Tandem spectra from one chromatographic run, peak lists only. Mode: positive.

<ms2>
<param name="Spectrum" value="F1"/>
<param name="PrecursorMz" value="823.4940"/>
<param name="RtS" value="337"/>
<mz>233.114 245.110 247.127 315.159 327.153 385.197 401.264 415.248 485.254 823.489</mz>
<y>0.415 0.319 0.341 0.304 0.286 0.323 0.291 0.289 0.817 1.000</y>
</ms2>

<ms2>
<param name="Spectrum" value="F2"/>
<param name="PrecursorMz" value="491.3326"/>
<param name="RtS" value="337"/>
<mz>104.092 184.082 280.164 358.653 375.695 445.292 489.267 489.311 489.355 491.339</mz>
<y>0.208 0.224 0.196 0.205 0.189 0.247 0.289 0.224 0.330 1.000</y>
</ms2>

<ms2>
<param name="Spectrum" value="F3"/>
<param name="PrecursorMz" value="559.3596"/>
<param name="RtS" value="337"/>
<mz>193.080 272.175 301.211 302.216 313.179 383.254 401.265 402.266 513.355 514.357</mz>
<y>0.175 0.309 1.000 0.174 0.293 0.288 0.549 0.197 0.280 0.183</y>
</ms2>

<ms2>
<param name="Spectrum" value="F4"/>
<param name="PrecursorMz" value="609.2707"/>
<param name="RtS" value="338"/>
<mz>463.213 477.227 533.252 534.255 535.269 550.258 551.261 569.378 607.292 609.270</mz>
<y>0.143 0.092 0.111 0.095 0.154 0.437 0.242 0.212 0.794 1.000</y>
</ms2>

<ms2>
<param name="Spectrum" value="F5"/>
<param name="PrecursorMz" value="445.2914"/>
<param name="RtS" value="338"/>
<mz>147.041 204.115 209.185 360.219 377.267 379.286 443.237 443.316 443.430 445.293</mz>
<y>0.072 0.065 0.065 0.080 0.068 0.104 0.106 0.213 0.114 1.000</y>
</ms2>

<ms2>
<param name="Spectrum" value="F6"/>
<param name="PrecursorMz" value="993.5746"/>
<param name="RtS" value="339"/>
<mz>233.112 255.138 445.297 535.165 659.357 825.458 828.440 947.534 975.552 993.578</mz>
<y>0.139 0.147 0.135 0.139 0.197 0.225 0.139 0.321 0.159 1.000</y>
</ms2>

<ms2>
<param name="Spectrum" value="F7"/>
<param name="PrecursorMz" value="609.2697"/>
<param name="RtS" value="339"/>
<mz>327.225 550.257 551.260 569.381 570.383 606.393 606.894 607.292 607.394 609.271</mz>
<y>0.096 0.198 0.113 0.201 0.133 0.230 0.170 0.289 0.143 1.000</y>
</ms2>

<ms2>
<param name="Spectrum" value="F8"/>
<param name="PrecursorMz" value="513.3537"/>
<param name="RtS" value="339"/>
<mz>268.217 278.072 379.282 443.308 448.031 453.804 510.352 511.288 511.334 513.346</mz>
<y>0.504 0.487 0.588 0.538 0.471 0.555 0.529 0.588 1.000 0.706</y>
</ms2>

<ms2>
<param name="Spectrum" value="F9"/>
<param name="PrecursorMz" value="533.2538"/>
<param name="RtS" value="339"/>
<mz>289.178 459.214 461.270 474.242 505.239 506.270 507.268 530.384 531.374 533.253</mz>
<y>0.069 0.044 0.134 0.140 0.044 0.049 0.047 0.066 0.041 1.000</y>
</ms2>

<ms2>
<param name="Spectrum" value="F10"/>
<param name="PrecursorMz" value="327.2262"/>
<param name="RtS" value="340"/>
<mz>100.076 161.982 177.173 194.087 197.085 243.126 286.312 325.158 325.278 327.226</mz>
<y>0.083 0.075 0.087 0.085 0.075 0.089 0.130 0.081 0.176 1.000</y>
</ms2>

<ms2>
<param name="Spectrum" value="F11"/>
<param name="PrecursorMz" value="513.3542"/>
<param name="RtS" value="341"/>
<mz>95.089 138.116 233.156 239.145 353.215 382.289 443.320 511.332 511.374 511.831</mz>
<y>0.461 0.461 0.445 0.438 0.586 0.430 0.703 1.000 0.828 0.578</y>
</ms2>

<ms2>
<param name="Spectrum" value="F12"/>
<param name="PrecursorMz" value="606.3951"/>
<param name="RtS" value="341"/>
<mz>191.104 229.135 327.225 533.253 569.387 591.243 603.418 603.446 604.427 606.391</mz>
<y>0.204 0.116 0.299 0.124 0.224 0.128 0.334 0.373 0.253 1.000</y>
</ms2>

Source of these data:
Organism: Cyanobacteria
Instrument: maXis
Preparation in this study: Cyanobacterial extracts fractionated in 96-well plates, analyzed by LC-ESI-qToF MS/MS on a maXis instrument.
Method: LC-ESI-qToF MS/MS, maXis
Title: Cyanobacteria
MassIVE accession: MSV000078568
